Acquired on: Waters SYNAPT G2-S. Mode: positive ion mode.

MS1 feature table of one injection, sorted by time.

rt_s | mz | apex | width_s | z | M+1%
750 | 639.260 | 3.5e2 | 51 | - | -
750 | 681.269 | 3.2e2 | 51 | - | -
750 | 532.843 | 2.2e2 | 31 | - | -
750 | 123.941 | 1.9e2 | 48 | - | -
754 | 377.120 | 1.1e3 | 200 | - | -
754 | 362.923 | 6.9e2 | 33 | - | -
754 | 750.346 | 4.2e2 | 31 | - | -
754 | 669.382 | 3.6e2 | 33 | - | -
754 | 758.334 | 3.0e2 | 36 | - | -
754 | 632.110 | 2.6e2 | 33 | - | -
754 | 536.794 | 2.5e2 | 33 | - | -
754 | 720.345 | 2.5e2 | 36 | - | -
754 | 313.161 | 2.4e2 | 84 | - | -
758 | 698.332 | 5.0e2 | 20 | 2 | 51
758 | 742.864 | 4.2e2 | 20 | - | -
758 | 373.217 | 4.0e2 | 53 | - | -
758 | 676.320 | 3.7e2 | 24 | - | -
758 | 229.106 | 3.6e2 | 64 | - | -
758 | 166.135 | 3.5e2 | 128 | - | -
758 | 603.339 | 3.5e2 | 20 | - | -
758 | 808.900 | 3.4e2 | 21 | - | -
758 | 782.736 | 3.1e2 | 103 | - | -
758 | 181.096 | 2.9e2 | 53 | - | -
758 | 283.220 | 2.8e2 | 69 | - | -
758 | 141.103 | 2.7e2 | 56 | - | -
758 | 372.068 | 2.5e2 | 39 | - | -
758 | 192.150 | 2.5e2 | 33 | - | -
758 | 817.312 | 2.3e2 | 24 | - | -
763 | 625.353 | 3.9e2 | 16 | - | -
763 | 706.824 | 3.5e2 | 20 | - | -
763 | 236.170 | 3.3e2 | 39 | - | -
763 | 120.081 | 2.2e2 | 72 | - | -
766 | 273.167 | 1.8e3 | 168 | 1 | 21
766 | 483.178 | 5.6e2 | 28 | - | -
766 | 537.299 | 4.7e2 | 23 | - | -
766 | 227.126 | 3.5e2 | 48 | - | -
766 | 150.977 | 3.4e2 | 103 | - | -
766 | 530.221 | 3.2e2 | 16 | - | -
766 | 104.071 | 3.1e2 | 28 | - | -
766 | 159.092 | 2.9e2 | 39 | - | -
766 | 493.277 | 2.9e2 | 24 | - | -
766 | 428.824 | 2.5e2 | 39 | - | -
766 | 553.226 | 2.3e2 | 36 | - | -
771 | 333.094 | 1.3e3 | 36 | - | -
771 | 381.109 | 6.2e2 | 229 | - | -
771 | 845.364 | 4.0e2 | 28 | - | -
771 | 672.768 | 2.7e2 | 67 | - | -
771 | 441.296 | 2.6e2 | 28 | - | -
771 | 218.129 | 1.8e2 | 20 | - | -
774 | 354.284 | 7.2e2 | 72 | - | -
778 | 421.143 | 8.5e2 | 48 | - | -
778 | 233.078 | 6.8e2 | 168 | - | -
778 | 332.331 | 6.1e2 | 25 | - | -
778 | 236.167 | 6.0e2 | 100 | - | -
778 | 277.103 | 5.0e2 | 28 | - | -
778 | 465.173 | 4.6e2 | 33 | - | -
778 | 549.192 | 3.5e2 | 51 | - | -
778 | 393.296 | 3.1e2 | 103 | - | -
778 | 127.088 | 2.5e2 | 112 | - | -
782 | 245.136 | 5.3e2 | 20 | - | -
782 | 188.119 | 3.3e2 | 56 | - | -
782 | 114.092 | 3.2e2 | 28 | - | -
782 | 174.103 | 2.8e2 | 140 | - | -
782 | 305.099 | 2.1e2 | 33 | - | -
786 | 122.097 | 1.3e3 | 179 | - | -
786 | 191.129 | 6.9e2 | 21 | - | -
786 | 182.130 | 4.6e2 | 32 | - | -
786 | 282.279 | 2.6e2 | 48 | - | -
790 | 148.087 | 2.3e3 | 25 | - | -
790 | 375.213 | 2.2e3 | 232 | - | -
790 | 107.061 | 9.6e2 | 25 | - | -
790 | 162.103 | 9.5e2 | 232 | - | -
790 | 110.072 | 9.0e2 | 188 | - | -
790 | 275.889 | 8.0e2 | 16 | - | -
790 | 271.188 | 6.7e2 | 72 | - | -
790 | 176.119 | 6.2e2 | 72 | - | -
790 | 168.114 | 5.0e2 | 25 | - | -
790 | 179.129 | 4.0e2 | 156 | - | -
790 | 192.113 | 2.8e2 | 23 | - | -
794 | 144.983 | 4.4e3 | 28 | - | -
794 | 105.954 | 3.9e3 | 147 | - | -
794 | 146.981 | 2.2e3 | 60 | - | -
794 | 734.804 | 1.1e3 | 13 | - | -
794 | 290.074 | 1.1e3 | 32 | - | -
794 | 479.848 | 8.9e2 | 13 | - | -
794 | 139.915 | 7.7e2 | 32 | - | -
794 | 315.177 | 7.5e2 | 64 | - | -
794 | 331.209 | 7.2e2 | 108 | - | -
794 | 740.749 | 6.5e2 | 25 | - | -
794 | 178.122 | 6.1e2 | 17 | - | -
794 | 271.149 | 5.7e2 | 33 | - | -
794 | 285.203 | 4.8e2 | 44 | - | -
794 | 292.072 | 4.2e2 | 199 | - | -
794 | 725.296 | 4.1e2 | 16 | - | -
794 | 414.213 | 4.0e2 | 20 | - | -
799 | 274.873 | 4.7e3 | 17 | - | -
799 | 410.848 | 3.2e3 | 17 | - | -
799 | 707.129 | 2.4e3 | 20 | - | -
799 | 387.136 | 2.3e3 | 12 | - | -
799 | 112.896 | 1.7e3 | 12 | - | -
799 | 264.845 | 1.5e3 | 12 | - | -
799 | 724.779 | 1.4e3 | 12 | - | -
799 | 403.110 | 1.3e3 | 17 | - | -
799 | 494.807 | 1.1e3 | 17 | - | -
799 | 562.798 | 9.9e2 | 12 | - | -
799 | 108.081 | 8.8e2 | 17 | - | -
799 | 846.700 | 8.6e2 | 12 | - | -
799 | 824.715 | 7.3e2 | 12 | - | -
799 | 136.088 | 7.2e2 | 45 | - | -
799 | 742.751 | 7.1e2 | 12 | - | -
799 | 412.847 | 6.9e2 | 17 | - | -
799 | 206.886 | 6.5e2 | 65 | - | -
799 | 215.089 | 6.1e2 | 12 | - | -
799 | 610.182 | 5.7e2 | 72 | - | -
799 | 454.829 | 5.5e2 | 17 | - | -
799 | 216.127 | 5.4e2 | 28 | - | -
799 | 400.819 | 5.4e2 | 40 | - | -
799 | 758.727 | 4.9e2 | 25 | - | -
799 | 548.823 | 4.1e2 | 20 | - | -
799 | 193.132 | 4.0e2 | 36 | - | -
799 | 700.771 | 3.6e2 | 20 | - | -
799 | 595.236 | 3.0e2 | 40 | - | -
802 | 125.083 | 4.4e3 | 208 | - | -
802 | 165.114 | 4.0e3 | 32 | - | -
802 | 194.117 | 3.3e3 | 20 | - | -
802 | 232.896 | 2.4e3 | 28 | - | -
802 | 125.072 | 1.1e3 | 17 | - | -
802 | 174.090 | 5.8e2 | 32 | - | -
802 | 176.936 | 4.2e2 | 45 | - | -
811 | 241.884 | 3.1e3 | 16 | - | -
811 | 156.890 | 2.7e3 | 13 | - | -
811 | 108.962 | 2.2e3 | 16 | - | -
811 | 133.064 | 1.1e3 | 28 | - | -
811 | 127.957 | 9.2e2 | 25 | - | -
811 | 113.941 | 8.8e2 | 36 | - | -
814 | 160.964 | 7.6e2 | 28 | - | -
819 | 111.969 | 1.4e3 | 41 | - | -
819 | 115.979 | 9.5e2 | 25 | - | -
819 | 185.892 | 6.1e2 | 31 | - | -
819 | 139.964 | 5.5e2 | 36 | - | -
822 | 201.887 | 1.8e3 | 39 | - | -
822 | 279.864 | 1.4e3 | 31 | - | -
822 | 258.886 | 9.4e2 | 28 | - | -
822 | 246.862 | 7.9e2 | 47 | - | -
822 | 219.898 | 6.9e2 | 36 | - | -
822 | 186.957 | 6.3e2 | 28 | - | -
822 | 136.462 | 6.1e2 | 23 | - | -
822 | 258.865 | 5.3e2 | 28 | - | -
822 | 396.792 | 4.9e2 | 39 | - | -
822 | 137.948 | 3.5e2 | 28 | - | -
822 | 261.908 | 3.3e2 | 31 | - | -
822 | 347.818 | 3.3e2 | 20 | - | -
822 | 408.788 | 3.2e2 | 28 | - | -
827 | 112.956 | 4.0e3 | 52 | - | -
827 | 142.967 | 3.3e3 | 36 | - | -
827 | 114.972 | 2.7e3 | 47 | - | -
827 | 172.977 | 2.1e3 | 41 | - | -
827 | 131.951 | 2.0e3 | 41 | - | -
827 | 275.888 | 1.7e3 | 36 | - | -
827 | 124.956 | 1.4e3 | 47 | - | -
827 | 145.930 | 1.4e3 | 36 | - | -
827 | 101.940 | 1.3e3 | 55 | - | -
827 | 392.814 | 1.3e3 | 28 | - | -
827 | 192.924 | 1.2e3 | 39 | - | -
827 | 135.993 | 1.1e3 | 36 | - | -
827 | 213.922 | 9.0e2 | 75 | - | -
827 | 357.842 | 7.0e2 | 63 | - | -
827 | 217.859 | 6.9e2 | 28 | - | -
827 | 100.932 | 6.2e2 | 44 | - | -
827 | 150.915 | 6.0e2 | 51 | - | -
827 | 138.960 | 6.0e2 | 31 | - | -
827 | 389.815 | 5.8e2 | 39 | - | -
827 | 155.960 | 4.9e2 | 43 | - | -
827 | 295.836 | 4.4e2 | 20 | - | -
827 | 110.961 | 4.4e2 | 28 | - | -
827 | 261.920 | 4.0e2 | 23 | - | -
827 | 124.977 | 3.8e2 | 23 | - | -
827 | 174.877 | 3.8e2 | 23 | - | -
827 | 183.958 | 3.4e2 | 28 | - | -
830 | 126.972 | 4.7e3 | 44 | - | -
830 | 236.939 | 3.7e3 | 55 | - | -
830 | 158.962 | 3.5e3 | 44 | - | -
830 | 262.857 | 3.4e3 | 31 | 1 | 15
830 | 117.935 | 3.4e3 | 47 | - | -
830 | 208.944 | 2.8e3 | 52 | - | -
830 | 303.884 | 1.5e3 | 23 | - | -
830 | 196.912 | 1.4e3 | 68 | - | -
830 | 172.862 | 1.1e3 | 31 | - | -
830 | 411.756 | 1.1e3 | 28 | 1 | 32
830 | 234.863 | 9.7e2 | 36 | - | -
830 | 218.868 | 9.4e2 | 44 | - | -
830 | 149.907 | 7.6e2 | 47 | - | -
830 | 322.890 | 7.6e2 | 43 | - | -
830 | 293.856 | 4.7e2 | 15 | - | -
830 | 260.862 | 4.0e2 | 47 | - | -
830 | 187.405 | 3.3e2 | 23 | - | -
834 | 159.957 | 4.1e3 | 55 | - | -
834 | 130.967 | 3.6e3 | 47 | 1 | 5
834 | 191.941 | 2.4e3 | 47 | - | -
834 | 276.884 | 1.4e3 | 32 | - | -
